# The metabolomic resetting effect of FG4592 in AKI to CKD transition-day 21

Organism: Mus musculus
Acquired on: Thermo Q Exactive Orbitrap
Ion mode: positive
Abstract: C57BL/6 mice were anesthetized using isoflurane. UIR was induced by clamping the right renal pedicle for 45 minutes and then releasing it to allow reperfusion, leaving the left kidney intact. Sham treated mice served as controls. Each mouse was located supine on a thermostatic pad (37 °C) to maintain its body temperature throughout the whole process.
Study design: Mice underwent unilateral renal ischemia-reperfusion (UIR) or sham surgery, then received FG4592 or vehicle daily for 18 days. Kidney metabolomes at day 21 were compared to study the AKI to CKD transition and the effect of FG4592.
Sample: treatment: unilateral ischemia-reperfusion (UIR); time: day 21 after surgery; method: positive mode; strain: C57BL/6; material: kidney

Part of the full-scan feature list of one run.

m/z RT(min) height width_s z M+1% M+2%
166.1 1.56 6.1e5 12 - - -
248.1 1.56 5.7e5 8 - - -
109.0 1.56 4.5e5 28 - - -
154.0 1.56 4.5e5 19 - - -
117.1 1.56 3.6e5 9 - - -
93.1 1.56 3.5e5 11 - - -
88.1 1.56 2.8e5 5 - - -
114.1 1.58 3.6e6 10 1 9 -
189.1 1.58 3.5e6 5 - - -
371.1 1.58 2.1e6 5 - - -
143.0 1.58 1.8e6 14 - - -
218.0 1.58 1.7e6 7 - - -
220.1 1.58 1.5e6 9 - - -
291.2 1.58 1.4e6 7 - - -
129.1 1.58 1.4e6 9 - - -
234.0 1.58 1.2e6 4 - - -
191.1 1.58 9.6e5 5 - - -
248.1 1.58 7.8e5 8 - - -
187.1 1.58 5.8e5 10 - - -
180.0 1.58 5.5e5 19 - - -
174.1 1.58 5.4e5 13 - - -
154.0 1.58 5.4e5 9 - - -
142.0 1.58 4.5e5 9 - - -
106.1 1.60 2.6e6 15 - - -
202.1 1.60 2.3e6 5 - - -
154.1 1.60 1.8e6 5 - - -
175.1 1.60 1.7e6 5 - - -
158.1 1.60 1.6e6 5 - - -
311.1 1.60 1.5e6 6 1 25 -
136.0 1.60 1.5e6 5 - - -
249.2 1.60 1.1e6 5 - - -
147.1 1.60 1.1e6 8 - - -
274.1 1.60 1.0e6 4 - - -
254.1 1.60 9.3e5 9 - - -
346.1 1.60 6.8e5 6 - - -
348.1 1.60 4.8e5 8 - - -
362.1 1.60 2.4e5 8 - - -
116.1 1.62 4.2e6 4 - - -
233.2 1.62 3.5e6 5 1 12 -
237.2 1.62 2.7e6 6 - - -
276.1 1.62 2.6e6 5 - - -
214.1 1.62 2.6e6 4 - - -
264.2 1.62 2.3e6 5 - - -
235.2 1.62 1.7e6 6 - - -
321.2 1.62 1.1e6 8 - - -
222.1 1.62 1.0e6 5 - - -
306.1 1.62 6.0e5 9 - - -
155.1 1.62 5.0e5 17 - - -
157.1 1.62 4.1e5 5 - - -
141.0 1.62 2.0e5 26 - - -
246.1 1.64 3.4e6 12 - - -
236.1 1.64 2.7e6 5 - - -
433.1 1.64 2.4e6 6 - - -
394.2 1.64 2.1e6 5 - - -
186.1 1.64 1.9e6 14 - - -
222.1 1.64 1.8e6 9 - - -
163.1 1.64 1.7e6 8 - - -
415.0 1.64 1.4e6 6 - - -
244.1 1.64 1.3e6 8 - - -
293.2 1.64 1.3e6 11 - - -
202.1 1.64 1.2e6 8 - - -
138.1 1.64 1.2e6 8 - - -
385.1 1.64 1.2e6 4 - - -
224.1 1.64 1.0e6 8 - - -
190.1 1.64 8.9e5 8 - - -
98.1 1.64 8.4e5 16 - - -
155.1 1.64 8.2e5 10 - - -
161.1 1.64 8.0e5 5 - - -
151.1 1.64 7.4e5 16 - - -
260.1 1.64 6.9e5 6 - - -
142.1 1.64 6.8e5 12 - - -
201.1 1.64 6.7e5 6 - - -
389.1 1.64 5.1e5 5 - - -
275.2 1.64 4.9e5 5 - - -
304.1 1.64 4.9e5 5 - - -
317.2 1.64 3.9e5 8 - - -
115.1 1.64 3.3e5 8 - - -
102.1 1.66 3.8e6 10 - - -
307.2 1.66 3.2e6 5 - - -
113.0 1.66 2.9e6 5 - - -
215.1 1.66 2.7e6 4 1 14 -
186.1 1.66 2.1e6 7 - - -
205.1 1.66 1.8e6 4 - - -
184.0 1.66 1.6e6 5 - - -
244.1 1.66 1.3e6 5 - - -
202.1 1.66 1.2e6 9 - - -
163.1 1.66 1.2e6 5 - - -
220.1 1.66 1.2e6 9 - - -
111.1 1.66 9.2e5 9 - - -
115.0 1.66 8.2e5 8 - - -
114.1 1.66 7.1e5 16 - - -
301.1 1.66 6.9e5 15 1 30 -
158.1 1.66 6.5e5 8 - - -
248.1 1.66 5.8e5 5 - - -
165.1 1.66 3.6e5 6 - - -
331.3 1.66 2.2e5 5 - - -
305.2 1.66 2.2e5 9 - - -
126.0 1.69 2.6e6 12 1 13 -
152.1 1.69 2.5e6 5 1 19 -
218.1 1.69 1.5e6 5 - - -
175.1 1.69 1.5e6 5 - - -
172.1 1.69 8.3e5 4 - - -
171.1 1.69 6.5e5 5 - - -
129.1 1.69 5.8e5 29 - - -
288.1 1.69 5.6e5 8 - - -
182.1 1.69 5.2e5 5 - - -
167.1 1.69 4.5e5 24 - - -
180.1 1.69 4.3e5 23 - - -
317.1 1.69 4.3e5 18 - - -
169.1 1.69 4.3e5 11 - - -
99.5 1.69 3.9e5 7 - - -
165.1 1.69 2.9e5 15 - - -
374.2 1.69 2.4e5 7 - - -
189.1 1.71 4.0e6 5 - - -
88.0 1.71 3.2e6 5 - - -
137.0 1.71 2.7e6 12 - - -
120.1 1.71 2.6e6 7 - - -
135.0 1.71 1.8e6 5 - - -
298.2 1.71 1.6e6 4 - - -
324.1 1.71 1.2e6 5 - - -
126.0 1.71 1.1e6 20 - - -
247.2 1.71 9.7e5 10 - - -
245.2 1.71 8.7e5 4 - - -
252.1 1.71 7.2e5 7 - - -
112.0 1.71 7.1e5 7 - - -
276.2 1.71 6.2e5 7 - - -
275.2 1.71 5.7e5 7 - - -
156.1 1.71 4.9e5 16 - - -
589.1 1.71 4.0e5 6 - - -
179.1 1.71 2.6e5 28 - - -
127.0 1.73 4.2e6 15 - - -
204.1 1.73 3.5e6 8 - - -
229.1 1.73 3.3e6 6 - - -
325.1 1.73 1.6e6 7 - - -
198.1 1.73 1.5e6 7 - - -
252.1 1.73 1.4e6 6 - - -
457.2 1.73 1.0e6 6 - - -
263.1 1.73 1.0e6 8 - - -
274.1 1.73 8.3e5 8 - - -
268.1 1.73 7.9e5 7 - - -
286.1 1.73 7.5e5 9 - - -
216.1 1.73 4.6e5 7 - - -
142.1 1.73 3.9e5 11 - - -
103.1 1.73 2.6e5 11 - - -
392.3 1.73 2.1e5 7 - - -
238.0 1.75 2.2e6 6 - - -
244.1 1.75 2.1e6 8 - - -
359.1 1.75 1.5e6 6 - - -
190.1 1.75 1.3e6 8 - - -
292.1 1.75 1.3e6 8 - - -
111.1 1.75 9.2e5 7 - - -
170.1 1.75 8.0e5 6 - - -
277.1 1.75 5.9e5 6 - - -
177.0 1.75 5.0e5 17 - - -
229.6 1.75 4.4e5 8 - - -
144.0 1.75 4.1e5 12 - - -
224.1 1.75 3.7e5 10 - - -
167.0 1.75 2.9e5 14 - - -
211.1 1.75 2.5e5 23 - - -
258.1 1.75 2.4e5 8 - - -
292.1 1.78 3.4e6 4 1 11 -
114.1 1.78 2.5e6 8 1 9 -
128.1 1.78 2.1e6 10 - - -
260.1 1.78 2.0e6 5 - - -
176.0 1.78 1.9e6 5 - - -
119.0 1.78 1.5e6 7 - - -
206.1 1.78 1.4e6 5 - - -
159.0 1.78 1.2e6 28 - - -
158.0 1.78 1.1e6 5 - - -
269.1 1.78 1.0e6 7 1 16 -
199.2 1.78 9.1e5 20 - - -
136.1 1.78 7.8e5 8 - - -
90.5 1.78 6.8e5 12 - - -
195.1 1.78 6.7e5 7 - - -
212.1 1.78 6.0e5 14 - - -
129.1 1.78 5.9e5 15 - - -
285.1 1.78 5.7e5 4 - - -
151.1 1.78 5.6e5 10 - - -
159.1 1.78 5.6e5 4 - - -
198.1 1.78 5.4e5 8 - - -
88.0 1.78 5.0e5 13 - - -
99.5 1.78 5.0e5 7 - - -
206.1 1.78 4.9e5 5 - - -
217.2 1.78 3.9e5 11 - - -
234.1 1.78 3.3e5 9 - - -
179.1 1.78 2.1e5 11 - - -
160.1 1.80 2.4e6 7 1 10 -
141.1 1.80 2.3e6 12 - - -
146.0 1.80 2.2e6 6 - - -
140.1 1.80 1.9e6 7 - - -
207.1 1.80 1.8e6 4 - - -
164.0 1.80 1.2e6 7 - - -
130.1 1.80 1.2e6 7 1 12 -
143.1 1.80 1.1e6 7 - - -
320.1 1.80 9.8e5 6 - - -
325.1 1.80 8.1e5 4 - - -
188.1 1.80 7.7e5 7 - - -
228.1 1.80 7.4e5 12 - - -
188.1 1.80 5.4e5 8 - - -
338.1 1.80 4.5e5 4 - - -
